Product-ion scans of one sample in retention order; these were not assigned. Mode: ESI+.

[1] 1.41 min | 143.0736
84.9596 8
89.0366 6
115.0542 52
116.0605 22
117.0585 16
126.0427 4
127.0528 4
128.0514 4
130.0214 4
143.0735 100

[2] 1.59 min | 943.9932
113.0709 9
136.0625 16
152.0524 14
229.9177 10
360.6913 9
403.1955 11
611.7537 12
710.9875 9
765.1148 9
943.9890 100

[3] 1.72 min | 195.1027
84.0804 41
86.0975 26
95.0489 39
120.0808 33
129.1019 26
135.0453 37
137.0960 27
154.0765 25
186.0303 23
195.1054 100

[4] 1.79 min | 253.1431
84.0802 61
86.0962 39
87.0578 28
91.0560 32
120.0820 46
143.1098 30
145.0499 35
195.1117 57
236.1178 62
253.1448 100

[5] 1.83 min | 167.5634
84.9598 100
98.9742 16
109.0679 17
112.0160 10
116.9836 15
125.9861 41
139.1256 21
149.0437 20
156.0549 47
158.9972 28

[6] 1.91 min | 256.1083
84.0795 100
86.0935 82
110.0700 65
129.1000 60
155.0839 88
175.1185 54
191.0419 57
198.0648 57
219.0700 63
256.1107 64

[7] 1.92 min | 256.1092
84.0795 59
85.0312 50
86.0977 69
98.9753 47
110.0708 79
115.0618 60
119.0179 53
169.0786 50
191.0397 55
198.0652 100

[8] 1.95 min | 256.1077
84.0817 94
86.0960 100
97.0285 50
121.0774 51
152.0682 64
156.0752 74
182.0362 62
191.0409 59
198.0643 60
219.0698 74

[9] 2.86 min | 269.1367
95.0886 8
121.0775 7
130.0657 10
136.0653 11
169.0752 7
185.0726 8
233.1639 8
252.1809 6
259.1038 6
269.1376 100

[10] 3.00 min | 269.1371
84.8684 2
109.1028 2
113.9470 2
120.0826 3
136.0617 12
148.1021 3
151.1207 3
196.0714 2
205.0660 2
269.1380 100

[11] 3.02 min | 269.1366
136.0620 12
138.0659 7
145.0569 6
191.1036 9
197.1192 12
219.0659 6
222.1667 9
241.0358 6
267.1058 7
269.1378 100

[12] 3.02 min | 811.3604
86.0965 15
155.0692 16
221.0745 19
344.1461 15
604.3090 12
621.2682 14
621.3061 12
787.7079 13
809.3671 17
811.3503 100

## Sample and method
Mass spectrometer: maXis
Run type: blank
Method: maXis
Title: UCSF E lenta cultures of 30 isolates
Accession: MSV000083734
